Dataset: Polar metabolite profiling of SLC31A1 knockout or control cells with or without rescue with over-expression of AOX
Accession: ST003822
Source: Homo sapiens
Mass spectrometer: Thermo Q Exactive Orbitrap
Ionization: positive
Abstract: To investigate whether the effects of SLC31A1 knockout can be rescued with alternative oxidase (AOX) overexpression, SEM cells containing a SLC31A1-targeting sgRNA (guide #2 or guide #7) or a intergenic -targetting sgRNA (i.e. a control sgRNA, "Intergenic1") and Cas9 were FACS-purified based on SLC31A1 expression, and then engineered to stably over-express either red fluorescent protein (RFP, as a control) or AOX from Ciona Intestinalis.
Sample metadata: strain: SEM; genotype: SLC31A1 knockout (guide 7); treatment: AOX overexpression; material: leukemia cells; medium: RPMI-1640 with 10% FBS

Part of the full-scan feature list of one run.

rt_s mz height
101 692.552 5.2e5
102 788.608 1.2e7
102 763.589 9.5e5
102 862.619 7.6e5
102 720.583 6.1e5
102 675.536 5.0e5
104 703.569 8.8e6
104 814.626 1.6e6
104 184.073 7.9e5
104 798.628 5.4e5
104 87.623 4.7e5
104 78.174 4.3e5
107 524.371 1.1e6
107 83.061 8.5e5
110 496.339 5.3e5
113 773.617 4.6e5
116 789.613 5.5e6
116 335.105 2.1e6
116 160.043 1.7e6
116 87.623 4.7e5
117 176.071 9.0e5
117 251.185 6.5e5
117 264.078 6.5e5
123 244.191 1.2e6
125 226.180 1.9e6
126 459.067 1.7e6
134 184.060 5.7e5
137 84.508 7.8e5
137 774.629 7.4e5
138 239.066 7.8e6
138 348.064 3.5e6
138 239.149 1.2e6
138 404.074 9.3e5
138 813.678 5.7e5
138 748.608 4.5e5
143 249.134 4.1e6
147 167.081 2.1e7
149 238.082 2.8e6
149 192.159 1.9e6
149 325.102 1.2e6
150 138.091 6.7e5
152 431.035 5.0e5
153 195.123 2.8e6
153 347.079 7.8e5
153 351.081 7.1e5
155 366.074 4.5e6
155 323.086 7.7e5
159 279.097 6.3e5
164 167.081 3.0e7
164 169.097 2.3e6
164 125.071 1.1e6
164 114.091 4.6e5
165 166.097 8.4e7
165 183.076 2.0e6
165 417.020 9.2e5
165 144.982 6.9e5
165 128.051 4.4e5
167 190.098 6.7e6
167 124.063 1.8e6
167 121.076 1.3e6
167 162.103 6.2e5
168 102.055 3.7e6
168 155.082 2.7e6
168 151.096 1.2e6
168 200.055 8.3e5
170 256.093 2.5e6
171 123.055 8.4e5
174 168.065 6.2e5
175 340.112 5.4e5
175 141.066 5.3e5
177 313.102 8.4e5
178 268.129 4.8e5
178 315.122 4.4e5
180 297.107 6.4e5
183 166.097 9.7e7
183 149.071 1.1e7
183 167.081 1.0e7
183 171.113 7.4e5
183 136.087 4.7e5
186 166.091 6.3e5
186 335.105 5.8e5
187 594.040 2.9e6
187 878.871 9.9e5
189 137.071 1.7e6
189 83.060 1.3e6
189 139.087 1.1e6
190 102.055 1.9e6
190 466.906 1.2e6
190 186.076 7.1e5
192 101.071 6.6e6
192 289.091 2.7e6
192 873.915 1.8e6
193 290.087 1.6e6
193 201.087 8.9e5
193 186.089 5.3e5
193 373.123 5.2e5
195 185.092 7.6e7
195 450.932 3.1e6
195 127.039 2.4e6
195 120.068 4.7e5
